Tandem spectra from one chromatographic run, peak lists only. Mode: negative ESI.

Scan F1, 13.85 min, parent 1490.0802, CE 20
<pre>
394.910 25
437.265 32
505.011 23
701.522 18
761.495 19
772.490 29
788.544 999
788.664 17
788.730 12
788.949 14
789.234 13
789.548 126
790.049 15
790.277 10
1410.084 22
</pre>

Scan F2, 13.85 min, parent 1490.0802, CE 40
<pre>
281.253 11
282.251 29
420.263 81
437.256 18
437.766 27
438.271 35
481.315 13
700.522 14
701.512 338
701.882 11
702.022 13
702.123 14
702.443 11
702.535 24
703.547 44
704.343 17
746.497 56
760.054 13
760.525 35
788.546 999
788.903 15
789.043 11
789.550 55
789.597 13
789.648 11
790.889 14
830.945 11
1427.068 18
</pre>

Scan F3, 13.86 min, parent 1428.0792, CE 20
<pre>
280.882 23
281.250 63
333.285 49
654.496 14
682.382 19
700.461 26
700.526 981
700.630 16
700.970 11
701.534 64
701.900 15
701.965 10
726.543 999
726.784 37
727.393 11
727.544 148
727.618 13
727.721 11
736.791 14
752.560 30
840.625 17
873.509 46
875.740 28
1428.076 138
</pre>

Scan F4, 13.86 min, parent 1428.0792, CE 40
<pre>
281.248 654
436.277 51
462.295 77
608.035 12
696.870 17
700.382 21
700.529 744
700.840 10
700.952 15
701.550 14
702.924 11
702.993 13
726.543 999
726.772 12
726.860 17
727.547 135
730.188 22
876.109 12
974.994 27
</pre>

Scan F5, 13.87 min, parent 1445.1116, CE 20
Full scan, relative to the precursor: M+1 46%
<pre>
534.990 31
700.529 999
700.630 10
701.099 14
701.533 316
702.140 27
702.177 20
702.528 47
702.682 18
726.538 112
727.545 143
727.956 11
728.399 27
742.541 106
743.382 17
743.548 90
744.549 27
1180.333 15
1183.405 14
1287.052 16
1408.851 10
1440.745 20
1443.019 59
1445.109 857
</pre>

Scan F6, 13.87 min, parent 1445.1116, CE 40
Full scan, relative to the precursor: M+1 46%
<pre>
280.226 35
281.185 18
281.248 313
282.184 16
282.254 30
436.284 66
700.528 876
700.814 16
701.468 29
701.532 999
701.715 10
702.204 37
702.550 40
702.775 12
703.836 14
726.544 147
727.394 16
727.546 271
728.551 23
742.532 37
743.540 40
743.564 25
833.604 35
1073.251 27
</pre>

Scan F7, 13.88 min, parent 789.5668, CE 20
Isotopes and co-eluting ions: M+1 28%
<pre>
281.248 348
282.253 275
283.239 29
283.266 64
283.772 11
284.269 74
419.255 251
420.258 190
421.272 11
437.257 66
460.994 20
464.319 32
465.319 36
701.509 88
702.515 582
703.523 97
708.715 21
726.541 27
728.556 71
729.562 999
729.763 10
729.910 18
730.261 11
730.506 17
730.569 54
730.608 13
730.971 19
732.736 11
</pre>

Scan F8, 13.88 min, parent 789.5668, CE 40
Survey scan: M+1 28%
<pre>
152.996 288
153.996 71
255.228 11
281.248 999
281.312 16
281.819 15
282.117 12
282.254 568
282.305 14
283.179 24
283.204 16
283.263 490
283.314 11
284.147 10
284.266 380
311.293 101
375.230 39
419.249 42
420.258 32
436.255 26
438.264 42
447.312 78
464.325 48
515.533 25
729.679 22
730.578 62
731.085 21
</pre>

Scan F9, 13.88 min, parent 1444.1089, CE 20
<pre>
255.945 11
279.234 44
281.252 70
700.529 999
700.769 29
700.998 21
701.265 13
701.366 13
701.533 71
702.539 61
726.539 54
726.888 21
727.542 35
728.575 20
740.562 24
741.503 56
741.566 40
742.534 178
743.526 33
1204.499 18
1335.507 16
1444.111 844
</pre>

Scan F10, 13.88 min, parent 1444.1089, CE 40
<pre>
255.234 26
279.231 43
281.248 311
282.253 43
421.287 15
436.286 25
700.528 999
700.932 20
701.080 10
701.404 17
701.529 68
726.545 227
726.784 11
742.536 58
1300.041 11
1444.103 19
</pre>

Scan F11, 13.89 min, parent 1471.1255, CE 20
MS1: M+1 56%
<pre>
281.248 24
562.599 10
636.258 44
700.530 326
701.532 208
701.725 13
702.186 16
702.545 12
726.548 230
727.152 17
727.544 559
727.912 23
728.023 7
728.751 24
742.532 131
743.529 52
751.541 43
752.558 152
752.635 14
753.555 91
754.955 31
768.560 183
769.555 131
796.026 62
1266.997 22
1278.981 25
1424.166 67
1471.126 999
</pre>

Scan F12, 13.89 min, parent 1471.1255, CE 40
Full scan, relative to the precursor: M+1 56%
<pre>
281.249 634
282.248 139
303.229 83
305.249 59
306.249 114
314.683 120
331.264 88
444.291 82
516.347 40
696.384 31
700.524 576
700.822 34
701.528 689
726.545 999
727.396 82
727.547 929
728.549 47
728.791 29
743.453 46
743.544 56
744.050 32
752.559 104
753.563 87
768.546 86
769.557 92
769.854 38
1268.063 44
1398.204 40
</pre>

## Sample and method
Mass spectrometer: Agilent 6560 Ion Mobility
Preparation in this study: Cell lysis, methanol protein precipitation, MTBE liquid-liquid extraction with SPLASH LIPIDOMIX; hydrophobic phase analysed by reversed-phase LC-MS (Hypersil GOLD aQ) on Agilent 6560 ion mobility, negative mode.
Method: negative mode, DDA, reversed phase lipidomics
Run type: pooled QC
This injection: chromatography: Reversed phase; Thermo Hypersil GOLD aQ (100 x 2.1mm,1.9um); material: Kidney
Study: Hypertonic stress promotes intracellular lipid accumulation via glutamine anaplerosis
Repository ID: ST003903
